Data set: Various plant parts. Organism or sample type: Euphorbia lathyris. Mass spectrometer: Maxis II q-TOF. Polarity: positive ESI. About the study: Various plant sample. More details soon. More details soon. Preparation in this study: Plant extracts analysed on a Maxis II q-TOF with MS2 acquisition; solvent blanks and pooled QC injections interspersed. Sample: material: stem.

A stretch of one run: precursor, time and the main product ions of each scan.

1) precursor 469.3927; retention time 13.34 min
[453.3746 : 8, 452.3714 : 23, 340.2471 : 24, 322.2352 : 25, 229.1250 : 14, 228.1216 : 95, 211.1138 : 14, 210.1112 : 100, 182.1166 : 8, 113.1309 : 6]

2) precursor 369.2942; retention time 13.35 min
[145.0487 : 24, 128.0424 : 7, 127.0385 : 100, 99.0437 : 17]

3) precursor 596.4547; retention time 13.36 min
[409.3788 : 26, 313.1789 : 100, 311.1643 : 85, 295.1702 : 35, 293.1483 : 20, 238.1118 : 19, 171.0801 : 14, 161.0908 : 15, 107.0474 : 22, 88.0772 : 18]

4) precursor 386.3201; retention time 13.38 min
[369.2976 : 7, 257.1733 : 15, 145.0488 : 44, 128.0414 : 7, 127.0386 : 100, 113.1317 : 5, 99.0438 : 12]

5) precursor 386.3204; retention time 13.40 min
[369.2988 : 8, 257.1737 : 17, 145.0490 : 42, 128.0414 : 8, 127.0385 : 100, 113.1316 : 5, 99.0437 : 13]

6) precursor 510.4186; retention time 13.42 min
[510.4128 : 5, 508.5437 : 100]

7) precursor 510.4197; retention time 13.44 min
[510.4185 : 6, 508.5421 : 100, 491.4317 : 5]

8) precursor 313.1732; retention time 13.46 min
[313.1764 : 100, 295.1702 : 10, 267.1715 : 11, 227.1277 : 6, 225.1040 : 6, 197.0974 : 7, 189.1214 : 8, 175.0732 : 6, 163.1124 : 8, 133.1022 : 7]

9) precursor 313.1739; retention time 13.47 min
[295.1646 : 100, 285.1918 : 54, 267.1796 : 99, 240.1486 : 48, 239.1765 : 46, 225.1659 : 44, 209.0960 : 44, 207.1146 : 47, 161.0945 : 62, 121.0625 : 53]

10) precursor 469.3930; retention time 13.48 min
[452.3733 : 23, 340.2458 : 19, 322.2360 : 20, 229.1237 : 12, 228.1214 : 94, 226.1080 : 14, 211.1150 : 13, 210.1109 : 100, 208.0945 : 28, 171.0640 : 16]

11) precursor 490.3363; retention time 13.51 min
[475.3227 : 5, 474.3193 : 35, 473.3175 : 100, 417.2552 : 16, 361.1887 : 4]

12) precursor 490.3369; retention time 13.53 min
[475.3221 : 5, 474.3199 : 35, 473.3171 : 100, 417.2516 : 11]

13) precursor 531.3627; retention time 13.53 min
[531.3696 : 100, 474.3131 : 9, 473.3131 : 33, 453.3640 : 5, 435.3796 : 4, 435.3663 : 4, 417.2558 : 3, 313.1828 : 10, 269.1622 : 4, 71.0864 : 5]

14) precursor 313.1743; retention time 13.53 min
[313.1756 : 100, 295.1854 : 19, 267.1645 : 8, 229.0923 : 8, 225.1292 : 9, 225.0952 : 9, 191.1040 : 9, 189.0868 : 7, 173.0869 : 8, 169.1021 : 14]

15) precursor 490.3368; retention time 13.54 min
[475.3216 : 4, 474.3195 : 29, 473.3181 : 100, 418.2588 : 4, 417.2544 : 11]

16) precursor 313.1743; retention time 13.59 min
[313.1772 : 100, 296.1765 : 10, 295.1676 : 12, 253.1227 : 10, 225.1271 : 9, 212.1137 : 9, 191.1104 : 13, 171.0814 : 8, 147.1126 : 8, 121.0637 : 9]

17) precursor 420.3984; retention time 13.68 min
[405.3837 : 4, 404.3799 : 29, 403.4284 : 4, 403.3759 : 100, 253.2837 : 5, 152.0990 : 6, 151.0953 : 96, 133.0845 : 22, 89.0595 : 25, 85.1034 : 5]

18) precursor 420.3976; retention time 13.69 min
[405.3530 : 5, 404.3784 : 24, 403.3755 : 100, 341.3359 : 5, 177.1652 : 4, 161.1306 : 5, 152.0975 : 7, 151.0950 : 87, 133.0844 : 19, 89.0592 : 27]

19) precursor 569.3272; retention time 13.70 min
[314.1800 : 24, 313.1770 : 100, 296.1707 : 9, 295.1667 : 34, 277.1561 : 10, 267.1720 : 17, 266.1378 : 10, 253.1174 : 5, 225.1256 : 5, 211.1101 : 7]

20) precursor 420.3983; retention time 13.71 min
[405.3446 : 5, 404.3770 : 32, 403.3759 : 100, 177.1653 : 7, 152.1004 : 6, 151.0956 : 84, 133.0853 : 17, 89.0601 : 29]

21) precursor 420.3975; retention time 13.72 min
[405.3510 : 9, 404.3760 : 34, 403.3751 : 100, 177.1606 : 8, 152.0985 : 7, 151.0957 : 99, 149.1305 : 6, 133.0844 : 19, 107.0708 : 6, 89.0599 : 31]

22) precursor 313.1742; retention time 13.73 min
[313.1758 : 100, 296.1648 : 9, 295.1667 : 16, 243.1297 : 7, 207.1079 : 6, 203.1108 : 9, 183.1188 : 14, 159.0820 : 7, 157.1023 : 6, 149.0568 : 9]

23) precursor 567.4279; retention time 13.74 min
[378.2613 : 19, 314.1793 : 7, 313.1774 : 57, 295.1667 : 19, 267.1722 : 10, 267.1400 : 16, 266.1371 : 100, 249.1283 : 6, 248.1260 : 42, 202.1222 : 6]

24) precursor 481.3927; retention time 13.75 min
[464.3706 : 15, 352.2466 : 20, 335.2384 : 5, 334.2362 : 19, 241.1231 : 8, 240.1209 : 58, 223.1144 : 15, 222.1111 : 100, 194.1162 : 8, 113.1318 : 6]

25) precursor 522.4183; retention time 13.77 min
[522.4169 : 23, 506.0592 : 16, 503.2956 : 22, 464.3545 : 20, 240.1197 : 50, 223.1125 : 15, 222.1101 : 100, 221.1895 : 17, 200.9467 : 15, 97.1014 : 14]

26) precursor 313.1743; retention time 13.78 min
[313.1765 : 100, 296.1767 : 10, 295.1681 : 14, 271.1714 : 16, 253.1240 : 13, 208.1172 : 8, 198.1317 : 8, 163.1093 : 8, 159.0869 : 8, 149.0939 : 18]

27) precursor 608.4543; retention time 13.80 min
[314.1795 : 23, 313.1773 : 100, 311.1605 : 55, 295.1668 : 22, 293.1516 : 34, 283.1655 : 15, 267.1734 : 18, 265.1593 : 21, 225.1240 : 13, 161.0948 : 11]

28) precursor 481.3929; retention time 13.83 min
[465.3746 : 6, 464.3709 : 17, 352.2449 : 15, 334.2339 : 15, 241.1236 : 9, 240.1211 : 55, 223.1138 : 15, 222.1109 : 100, 194.1162 : 8, 176.1049 : 5]

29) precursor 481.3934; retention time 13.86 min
[465.3716 : 7, 464.3712 : 24, 352.2466 : 18, 334.2353 : 18, 241.1232 : 10, 240.1213 : 55, 223.1132 : 13, 222.1104 : 100, 194.1154 : 6]

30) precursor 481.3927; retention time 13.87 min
[465.3754 : 7, 464.3708 : 24, 352.2446 : 16, 334.2359 : 21, 241.1246 : 7, 240.1213 : 59, 223.1138 : 13, 222.1105 : 100, 194.1154 : 7, 113.1310 : 4]

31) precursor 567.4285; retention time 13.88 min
[378.2623 : 8, 314.1792 : 5, 313.1783 : 24, 295.1662 : 11, 267.1403 : 16, 266.1370 : 100, 248.1266 : 22, 202.1219 : 5]

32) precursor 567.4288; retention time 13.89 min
[378.2625 : 8, 314.1798 : 5, 313.1773 : 30, 295.1663 : 16, 267.1719 : 6, 267.1400 : 18, 266.1364 : 100, 248.1268 : 24, 202.1210 : 4]

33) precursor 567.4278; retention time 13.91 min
[508.5409 : 8, 378.2614 : 11, 314.1814 : 14, 313.1783 : 57, 295.1674 : 23, 277.1568 : 8, 267.1706 : 14, 267.1402 : 21, 266.1371 : 100, 248.1257 : 22]

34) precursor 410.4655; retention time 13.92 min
[410.4697 : 100, 219.2080 : 5, 217.1917 : 3, 205.1929 : 4, 203.1787 : 4, 191.1775 : 8, 149.1322 : 4, 135.1149 : 3, 123.1140 : 3, 95.0848 : 4]

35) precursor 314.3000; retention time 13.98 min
[297.2815 : 42, 295.1708 : 48, 266.2547 : 36, 265.2549 : 100, 253.1217 : 30, 248.2481 : 30, 247.2428 : 99, 163.1434 : 50, 149.1286 : 70, 135.1194 : 35]

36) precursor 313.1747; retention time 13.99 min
[297.2814 : 70, 295.1686 : 100, 285.1866 : 55, 265.2515 : 77, 253.1162 : 60, 226.1282 : 53, 177.1637 : 58, 149.1304 : 73, 135.0809 : 45, 123.1144 : 71]

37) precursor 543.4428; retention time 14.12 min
[314.1833 : 38, 313.1786 : 100, 295.1684 : 21, 267.2000 : 12, 253.1600 : 13, 253.1211 : 21, 199.1105 : 13, 185.0783 : 14, 177.0868 : 14, 107.0485 : 18]

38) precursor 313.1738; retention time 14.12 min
[295.1699 : 100, 268.1814 : 43, 225.1270 : 44, 187.1083 : 37, 183.1157 : 40, 163.1138 : 58, 161.0941 : 39, 153.1632 : 32, 149.1352 : 31, 121.0702 : 31]

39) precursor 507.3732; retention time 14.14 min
[507.3785 : 41, 489.4163 : 7, 449.3661 : 5, 448.3619 : 31, 447.3581 : 100]

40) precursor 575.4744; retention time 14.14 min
[575.4816 : 35, 410.3854 : 22, 409.3813 : 100, 241.0662 : 21, 217.1935 : 22, 203.1778 : 75, 191.1774 : 39, 189.1599 : 22, 163.1473 : 35, 149.1297 : 23]

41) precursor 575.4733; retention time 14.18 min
[575.4794 : 59, 410.3840 : 27, 409.3815 : 100, 217.1926 : 25, 203.1775 : 81, 191.1759 : 26, 189.1605 : 29, 163.1474 : 38, 149.1299 : 21, 109.1003 : 19]

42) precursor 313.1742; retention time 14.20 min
[313.1763 : 100, 295.1667 : 22, 267.1744 : 12, 253.1257 : 5, 229.1273 : 6, 207.1100 : 5, 175.0782 : 5, 163.1128 : 8, 149.0567 : 4, 85.1051 : 6]

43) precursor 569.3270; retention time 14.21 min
[355.1868 : 5, 314.1815 : 23, 313.1783 : 100, 296.1707 : 7, 295.1679 : 37, 285.1816 : 6, 277.1572 : 7, 267.1732 : 15, 253.1206 : 5, 225.1259 : 6]

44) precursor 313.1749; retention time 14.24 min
[313.1777 : 100, 295.1698 : 24, 254.1383 : 7, 225.1345 : 8, 217.1216 : 8, 211.1083 : 7, 171.0786 : 11, 147.1142 : 12, 105.0699 : 9, 93.0688 : 7]

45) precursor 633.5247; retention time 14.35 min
[575.4726 : 24, 409.3811 : 100, 311.1594 : 26, 217.1979 : 18, 204.1797 : 17, 203.1799 : 30, 191.1783 : 29, 163.1455 : 20, 137.1327 : 18, 123.1153 : 17]

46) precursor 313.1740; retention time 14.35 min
[313.1779 : 100, 295.1647 : 12, 295.1437 : 8, 277.1556 : 7, 267.1762 : 7, 225.1267 : 8, 175.0724 : 10, 163.1065 : 7, 159.1257 : 9, 133.1033 : 10]

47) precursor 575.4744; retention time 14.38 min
[575.4828 : 36, 410.3856 : 35, 409.3808 : 100, 217.1939 : 25, 205.1925 : 16, 203.1781 : 82, 191.1776 : 28, 189.1619 : 21, 163.1467 : 43, 149.1318 : 29]

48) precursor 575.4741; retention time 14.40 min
[575.4804 : 49, 410.3855 : 33, 409.3818 : 100, 217.1934 : 28, 203.1781 : 73, 191.1781 : 39, 189.1625 : 34, 163.1476 : 41, 149.1324 : 33, 95.0856 : 21]

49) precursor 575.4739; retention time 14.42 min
[575.4805 : 45, 410.3844 : 32, 409.3817 : 100, 217.1932 : 22, 203.1781 : 79, 191.1786 : 33, 189.1624 : 26, 163.1473 : 38, 149.1304 : 26, 109.1008 : 21]

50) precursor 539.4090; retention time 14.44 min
[537.6172 : 6, 497.3915 : 4, 481.3913 : 6, 480.3877 : 42, 479.3852 : 100, 313.1794 : 12]

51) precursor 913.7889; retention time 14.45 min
[440.3960 : 33, 439.3925 : 100, 422.3846 : 15, 421.3818 : 52, 381.3512 : 14, 233.2248 : 10, 219.2094 : 10, 207.1729 : 15, 161.1323 : 9, 149.1319 : 9]

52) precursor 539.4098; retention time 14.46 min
[537.6112 : 6, 497.3910 : 4, 481.3925 : 7, 480.3847 : 34, 479.3835 : 100, 313.1784 : 15]

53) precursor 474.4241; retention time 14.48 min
[440.3952 : 35, 439.3916 : 100, 422.3836 : 22, 421.3804 : 65, 219.2090 : 13, 217.1953 : 10, 205.1927 : 10, 193.1933 : 10, 149.1311 : 11, 123.1168 : 12]

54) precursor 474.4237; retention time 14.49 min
[440.3951 : 39, 439.3909 : 100, 422.3843 : 23, 421.3818 : 64, 219.2102 : 15, 217.1925 : 11, 205.1928 : 11, 193.1933 : 11, 149.1315 : 13, 109.1006 : 12]

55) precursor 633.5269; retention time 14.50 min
[575.4773 : 54, 409.3783 : 100, 313.1786 : 35, 295.1639 : 32, 203.1758 : 47, 191.1784 : 45, 189.1589 : 29, 163.1489 : 46, 149.1300 : 38, 109.0995 : 26]

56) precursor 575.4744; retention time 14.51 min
[575.4804 : 39, 410.3830 : 30, 409.3799 : 100, 217.1940 : 27, 203.1783 : 72, 191.1780 : 31, 189.1624 : 22, 163.1465 : 44, 149.1316 : 21, 109.1002 : 16]

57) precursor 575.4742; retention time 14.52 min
[575.4808 : 46, 410.3825 : 31, 409.3800 : 100, 217.1934 : 28, 205.1928 : 18, 203.1781 : 83, 191.1779 : 35, 189.1615 : 32, 163.1463 : 36, 149.1309 : 28]

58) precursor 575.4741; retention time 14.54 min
[575.4771 : 42, 410.3833 : 33, 409.3807 : 100, 217.1942 : 24, 203.1776 : 75, 191.1780 : 39, 189.1617 : 25, 163.1464 : 35, 149.1318 : 21, 109.1002 : 20]

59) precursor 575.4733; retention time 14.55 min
[575.4797 : 54, 410.3862 : 38, 409.3804 : 100, 217.1923 : 23, 203.1777 : 82, 191.1772 : 33, 189.1614 : 29, 163.1476 : 40, 149.1308 : 27, 109.0999 : 16]

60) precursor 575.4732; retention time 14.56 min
[575.4817 : 48, 410.3837 : 34, 409.3811 : 100, 217.1924 : 28, 203.1779 : 82, 191.1787 : 37, 189.1620 : 25, 163.1467 : 30, 149.1316 : 27, 109.1009 : 17]

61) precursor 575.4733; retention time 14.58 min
[575.4818 : 45, 410.3844 : 27, 409.3815 : 100, 217.1944 : 24, 203.1780 : 68, 191.1793 : 30, 189.1628 : 27, 163.1462 : 37, 149.1310 : 25, 137.1312 : 15]

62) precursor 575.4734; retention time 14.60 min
[575.4816 : 48, 410.3843 : 35, 409.3815 : 100, 217.1925 : 28, 203.1779 : 85, 191.1780 : 42, 189.1626 : 31, 163.1477 : 39, 149.1313 : 31, 109.1006 : 22]

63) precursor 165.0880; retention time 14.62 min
[165.0896 : 100, 148.0841 : 1, 147.0905 : 2, 138.0961 : 3, 137.0967 : 13, 125.0716 : 2, 124.0845 : 8, 119.0836 : 2, 109.0992 : 3, 81.0722 : 2]

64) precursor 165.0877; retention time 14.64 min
[165.0900 : 100, 148.0838 : 2, 137.0961 : 15, 124.0858 : 13, 123.1207 : 1, 119.0845 : 2, 110.0579 : 1, 109.1013 : 8, 83.0553 : 2, 81.0700 : 1]

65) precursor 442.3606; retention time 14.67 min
[426.3426 : 5, 425.3398 : 12, 205.1922 : 5, 205.1214 : 15, 191.1779 : 5, 166.0926 : 10, 165.0900 : 100, 137.1312 : 5]

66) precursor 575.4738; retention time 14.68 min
[575.4809 : 52, 410.3842 : 36, 409.3801 : 100, 217.1940 : 22, 203.1781 : 75, 191.1786 : 32, 189.1620 : 24, 163.1470 : 37, 149.1313 : 30, 109.1002 : 17]

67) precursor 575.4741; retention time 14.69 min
[575.4804 : 52, 410.3832 : 32, 409.3803 : 100, 217.1928 : 23, 203.1775 : 74, 191.1771 : 37, 189.1619 : 26, 163.1462 : 37, 149.1317 : 27, 137.1314 : 19]

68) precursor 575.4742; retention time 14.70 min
[575.4799 : 51, 410.3831 : 35, 409.3795 : 100, 217.1931 : 25, 203.1777 : 74, 191.1776 : 36, 189.1616 : 24, 163.1462 : 40, 149.1305 : 29, 109.1003 : 18]

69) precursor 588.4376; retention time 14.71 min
[399.2711 : 22, 313.1771 : 7, 287.1459 : 27, 269.1352 : 30, 267.1195 : 11, 214.0771 : 13, 213.0740 : 100, 211.0582 : 34, 195.0636 : 11, 193.0481 : 16]

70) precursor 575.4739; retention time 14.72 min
[575.4821 : 46, 410.3821 : 33, 409.3803 : 100, 217.1929 : 24, 203.1780 : 81, 191.1780 : 36, 189.1628 : 25, 163.1465 : 34, 149.1313 : 27, 109.1001 : 21]

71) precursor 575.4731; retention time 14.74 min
[575.4806 : 43, 410.3836 : 32, 409.3814 : 100, 217.1937 : 24, 203.1781 : 76, 191.1781 : 39, 189.1628 : 29, 163.1465 : 41, 149.1318 : 23, 137.1313 : 18]

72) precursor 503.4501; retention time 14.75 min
[489.4199 : 82, 442.2987 : 45, 441.2921 : 100, 315.1637 : 14, 243.1149 : 19, 211.0943 : 18, 191.1762 : 23, 167.0368 : 21, 119.0827 : 20, 88.0783 : 28]

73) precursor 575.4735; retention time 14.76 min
[575.4794 : 45, 410.3835 : 35, 409.3806 : 100, 217.1930 : 27, 205.1924 : 20, 203.1774 : 84, 191.1781 : 42, 189.1627 : 30, 163.1463 : 43, 149.1318 : 32]

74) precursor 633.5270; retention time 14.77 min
[631.4648 : 18, 575.4750 : 26, 466.3708 : 39, 465.3681 : 79, 409.3811 : 100, 217.1924 : 19, 205.1922 : 23, 203.1768 : 36, 191.1794 : 28, 163.1470 : 26]

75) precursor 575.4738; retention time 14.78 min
[575.4800 : 44, 410.3825 : 32, 409.3803 : 100, 217.1943 : 21, 203.1781 : 73, 191.1782 : 38, 189.1619 : 28, 163.1469 : 42, 149.1310 : 27, 137.1311 : 17]

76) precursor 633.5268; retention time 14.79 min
[631.4678 : 22, 575.4819 : 38, 466.3725 : 36, 465.3688 : 64, 409.3821 : 100, 295.1697 : 21, 203.1795 : 57, 191.1768 : 35, 163.1467 : 36, 149.1288 : 21]

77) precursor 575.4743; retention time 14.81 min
[575.4811 : 43, 410.3853 : 29, 409.3813 : 100, 217.1940 : 27, 205.1932 : 20, 203.1776 : 86, 191.1783 : 35, 189.1621 : 31, 163.1467 : 41, 149.1320 : 36]

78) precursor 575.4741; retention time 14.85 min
[575.4810 : 42, 410.3836 : 32, 409.3822 : 100, 217.1939 : 24, 203.1780 : 81, 191.1780 : 36, 189.1631 : 25, 163.1466 : 38, 149.1312 : 31, 109.1016 : 19]

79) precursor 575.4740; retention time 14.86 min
[575.4794 : 41, 410.3844 : 30, 409.3812 : 100, 217.1938 : 20, 203.1778 : 74, 191.1783 : 28, 189.1620 : 29, 163.1476 : 39, 149.1314 : 30, 109.1009 : 17]

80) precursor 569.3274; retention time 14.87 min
[314.1819 : 20, 313.1785 : 100, 296.1710 : 7, 295.1681 : 35, 285.1848 : 6, 277.1584 : 9, 267.1722 : 15, 253.1198 : 5, 225.1261 : 5, 123.0809 : 5]

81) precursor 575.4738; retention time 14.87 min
[575.4813 : 42, 410.3858 : 30, 409.3813 : 100, 217.1939 : 21, 203.1783 : 71, 191.1780 : 37, 189.1629 : 27, 163.1468 : 35, 149.1312 : 26, 109.1002 : 18]

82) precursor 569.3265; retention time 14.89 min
[355.1873 : 5, 314.1811 : 24, 313.1785 : 100, 296.1717 : 9, 295.1682 : 39, 285.1828 : 5, 277.1565 : 9, 267.1727 : 17, 253.1218 : 5, 225.1259 : 6]

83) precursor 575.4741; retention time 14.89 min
[575.4800 : 49, 410.3848 : 32, 409.3815 : 100, 217.1942 : 26, 203.1785 : 87, 191.1782 : 36, 189.1621 : 30, 163.1474 : 39, 149.1318 : 31, 109.1003 : 18]

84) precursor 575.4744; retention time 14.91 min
[575.4825 : 51, 410.3860 : 32, 409.3806 : 100, 217.1938 : 20, 203.1782 : 78, 191.1781 : 38, 189.1624 : 27, 163.1478 : 37, 149.1315 : 30, 109.1010 : 20]

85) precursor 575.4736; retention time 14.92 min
[575.4816 : 49, 410.3837 : 32, 409.3815 : 100, 217.1936 : 20, 203.1778 : 68, 191.1789 : 32, 189.1639 : 28, 163.1463 : 29, 149.1316 : 25, 109.1009 : 13]

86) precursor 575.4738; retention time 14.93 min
[575.4818 : 51, 410.3842 : 30, 409.3815 : 100, 217.1934 : 18, 205.1937 : 16, 203.1782 : 77, 191.1783 : 31, 189.1624 : 26, 163.1477 : 36, 149.1320 : 23]

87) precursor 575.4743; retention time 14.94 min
[575.4799 : 52, 410.3855 : 32, 409.3825 : 100, 217.1939 : 23, 203.1788 : 68, 191.1790 : 32, 189.1631 : 27, 163.1474 : 34, 149.1316 : 28, 109.1004 : 18]

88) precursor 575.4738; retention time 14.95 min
[575.4811 : 44, 410.3846 : 31, 409.3818 : 100, 217.1936 : 23, 205.1942 : 18, 203.1787 : 78, 191.1781 : 30, 189.1628 : 27, 163.1468 : 43, 149.1318 : 25]

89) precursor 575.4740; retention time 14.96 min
[410.3865 : 30, 409.3806 : 100, 217.1932 : 23, 203.1788 : 73, 191.1784 : 32, 189.1622 : 29, 163.1473 : 39, 149.1311 : 22, 137.1311 : 14, 109.1010 : 19]

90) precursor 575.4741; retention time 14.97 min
[410.3850 : 31, 409.3822 : 100, 217.1944 : 27, 205.1940 : 19, 203.1780 : 79, 191.1778 : 31, 189.1629 : 29, 163.1470 : 39, 149.1315 : 27, 109.1005 : 17]

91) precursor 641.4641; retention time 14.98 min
[598.4686 : 71, 313.1760 : 100, 311.1628 : 92, 295.1661 : 75, 293.1526 : 73, 289.1090 : 29, 283.1641 : 37, 265.1598 : 32, 217.1127 : 28, 189.0905 : 38]

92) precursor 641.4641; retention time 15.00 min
[639.5030 : 40, 599.4825 : 25, 598.4683 : 100, 314.1782 : 43, 313.1830 : 97, 311.1641 : 88, 295.1660 : 41, 293.1563 : 55, 283.1691 : 36, 265.1553 : 45]

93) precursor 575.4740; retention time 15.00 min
[575.4800 : 42, 410.3847 : 32, 409.3817 : 100, 217.1940 : 32, 203.1779 : 77, 191.1779 : 38, 189.1618 : 29, 163.1464 : 37, 149.1316 : 36, 109.1000 : 20]

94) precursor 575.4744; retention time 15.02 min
[575.4792 : 56, 410.3835 : 36, 409.3805 : 100, 217.1936 : 27, 203.1777 : 88, 191.1783 : 37, 189.1626 : 29, 163.1469 : 39, 149.1309 : 27, 137.1313 : 19]

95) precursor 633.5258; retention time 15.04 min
[575.4802 : 29, 466.3738 : 33, 465.3673 : 100, 464.3558 : 38, 463.3553 : 76, 409.3794 : 59, 241.0679 : 23, 203.1795 : 17, 191.1774 : 18, 163.1467 : 18]

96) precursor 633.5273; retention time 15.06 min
[575.4810 : 42, 466.3712 : 27, 465.3698 : 100, 464.3565 : 25, 463.3548 : 45, 409.3806 : 100, 242.0716 : 32, 241.0691 : 58, 203.1787 : 61, 191.1777 : 46]

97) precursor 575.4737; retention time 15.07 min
[575.4807 : 47, 410.3838 : 30, 409.3800 : 100, 217.1932 : 25, 203.1781 : 77, 191.1777 : 39, 189.1622 : 31, 163.1466 : 37, 149.1306 : 31, 109.1005 : 20]

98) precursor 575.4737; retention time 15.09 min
[575.4815 : 47, 410.3831 : 28, 409.3811 : 100, 217.1936 : 23, 205.1934 : 16, 203.1781 : 80, 191.1782 : 32, 189.1627 : 24, 163.1467 : 32, 149.1311 : 25]

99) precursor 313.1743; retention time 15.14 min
[313.1786 : 100, 297.1805 : 7, 295.1730 : 7, 254.1449 : 9, 254.1328 : 7, 225.1273 : 7, 221.0855 : 7, 199.1103 : 9, 191.1073 : 7, 95.0909 : 7]

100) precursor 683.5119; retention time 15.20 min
[495.3507 : 9, 494.3440 : 27, 410.3834 : 6, 409.3781 : 6, 382.2199 : 20, 364.2090 : 24, 326.1574 : 8, 309.1504 : 18, 308.1469 : 100, 290.1377 : 7]

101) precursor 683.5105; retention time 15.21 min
[495.3474 : 8, 494.3451 : 27, 409.3821 : 7, 382.2188 : 26, 364.2090 : 23, 326.1584 : 9, 309.1483 : 16, 308.1469 : 100, 306.1310 : 7, 290.1361 : 7]

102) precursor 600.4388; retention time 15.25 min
[411.2714 : 29, 337.1982 : 8, 299.1460 : 23, 282.1338 : 11, 281.1352 : 23, 265.1250 : 13, 264.1201 : 22, 226.0767 : 11, 225.0738 : 100, 207.0647 : 15]

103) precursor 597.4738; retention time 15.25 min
[411.2706 : 8, 338.1938 : 36, 336.1783 : 7, 282.1317 : 36, 281.1344 : 7, 265.1237 : 18, 264.1216 : 100, 262.1054 : 15, 225.0734 : 30, 192.1355 : 8]

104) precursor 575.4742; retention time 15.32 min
[575.4805 : 50, 410.3842 : 32, 409.3795 : 100, 217.1930 : 24, 203.1779 : 70, 191.1770 : 35, 189.1625 : 26, 163.1464 : 36, 149.1308 : 28, 123.1161 : 15]

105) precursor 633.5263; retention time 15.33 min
[575.4850 : 22, 410.3822 : 19, 409.3811 : 100, 314.1814 : 17, 313.1751 : 36, 311.1604 : 23, 217.1945 : 21, 203.1780 : 44, 191.1797 : 56, 109.1001 : 17]

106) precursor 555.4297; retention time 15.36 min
[497.3844 : 21, 373.1022 : 26, 372.1042 : 43, 356.0731 : 21, 314.1882 : 21, 313.1774 : 100, 299.0789 : 20, 295.1925 : 23, 295.1651 : 46, 281.1740 : 20]

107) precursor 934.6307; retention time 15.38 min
[934.6404 : 98, 805.4890 : 29, 750.4280 : 45, 749.4261 : 100, 694.3672 : 30, 693.3628 : 66, 637.3003 : 41, 581.2368 : 19, 527.2993 : 57, 471.2368 : 25]

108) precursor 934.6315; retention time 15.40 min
[934.6439 : 100, 805.4885 : 17, 750.4294 : 26, 749.4273 : 67, 731.4147 : 11, 694.3665 : 16, 693.3638 : 37, 637.3010 : 22, 527.3002 : 28, 471.2373 : 13]

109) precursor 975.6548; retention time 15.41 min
[975.6660 : 100, 973.6412 : 1, 814.6522 : 1, 775.4285 : 1, 205.1203 : 1]

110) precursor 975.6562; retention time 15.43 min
[975.6675 : 100, 205.1190 : 1]

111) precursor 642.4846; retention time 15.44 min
[495.3290 : 5, 383.2039 : 16, 272.0854 : 4, 271.0789 : 25, 254.0721 : 15, 253.0691 : 100, 235.0561 : 5, 209.0790 : 10, 181.0489 : 13, 163.0759 : 5]

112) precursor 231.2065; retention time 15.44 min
[231.2081 : 100, 175.1474 : 22, 161.1345 : 11, 150.1347 : 10, 149.1315 : 27, 147.1181 : 33, 135.1150 : 20, 133.0993 : 14, 109.0975 : 13, 93.0673 : 10]

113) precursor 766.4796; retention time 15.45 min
[581.3439 : 16, 461.2664 : 16, 413.2307 : 13, 395.2198 : 12, 312.1644 : 21, 311.1628 : 100, 294.1541 : 10, 293.1523 : 48, 265.1558 : 15, 151.1105 : 36]

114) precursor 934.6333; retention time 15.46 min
[934.6422 : 100, 805.4868 : 27, 750.4276 : 41, 749.4269 : 86, 731.4149 : 15, 694.3662 : 22, 693.3646 : 56, 637.3011 : 29, 527.3006 : 43, 471.2375 : 21]

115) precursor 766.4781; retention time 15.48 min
[581.3460 : 14, 461.2674 : 21, 395.2223 : 11, 312.1659 : 18, 311.1628 : 100, 294.1562 : 11, 293.1520 : 48, 283.1665 : 9, 265.1570 : 18, 151.1108 : 40]

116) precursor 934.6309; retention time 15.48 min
[934.6412 : 100, 805.4899 : 28, 750.4282 : 37, 749.4259 : 84, 694.3643 : 20, 693.3640 : 52, 637.2985 : 33, 528.3018 : 17, 527.2999 : 48, 471.2365 : 20]

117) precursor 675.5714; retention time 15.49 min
[447.3582 : 22, 423.3972 : 100, 345.1804 : 23, 313.1900 : 17, 295.1686 : 72, 267.1742 : 29, 219.2083 : 20, 205.1938 : 20, 177.1256 : 20, 149.1312 : 17]

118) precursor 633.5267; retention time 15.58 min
[465.3658 : 21, 409.3828 : 100, 313.1794 : 31, 311.1645 : 19, 295.1685 : 14, 217.1943 : 11, 205.1953 : 21, 203.1794 : 23, 191.1788 : 29, 149.1314 : 16]
